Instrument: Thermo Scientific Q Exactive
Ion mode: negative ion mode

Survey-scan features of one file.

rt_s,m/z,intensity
79,179.038,6.8e5
82,179.038,6.8e5
84,114.936,2.9e5
88,172.958,3.7e5
90,95.980,2.4e5
90,179.038,7.6e5
92,99.006,4.9e5
104,194.906,6.3e5
105,235.954,3.0e5
108,146.966,6.3e5
110,98.917,5.9e5
110,98.981,6.2e5
111,273.127,6.2e5
111,98.918,9.3e5
111,100.914,3.3e5
112,98.911,3.4e5
112,98.981,1.0e6
112,98.986,3.2e5
113,106.041,3.6e5
114,243.963,2.5e5
114,498.930,3.3e5
114,489.278,1.5e6
114,271.995,8.1e5
114,293.180,7.4e5
114,421.227,5.9e5
114,332.676,2.9e5
114,321.211,2.8e5
114,321.044,2.8e5
115,239.997,4.8e5
115,243.032,4.3e5
115,217.977,2.8e5
115,259.112,2.6e5
115,273.992,5.5e5
116,98.980,8.2e5
116,490.281,5.2e5
116,305.049,3.7e5
116,332.174,6.4e5
116,298.943,3.6e5
116,98.986,3.3e5
116,353.216,3.3e5
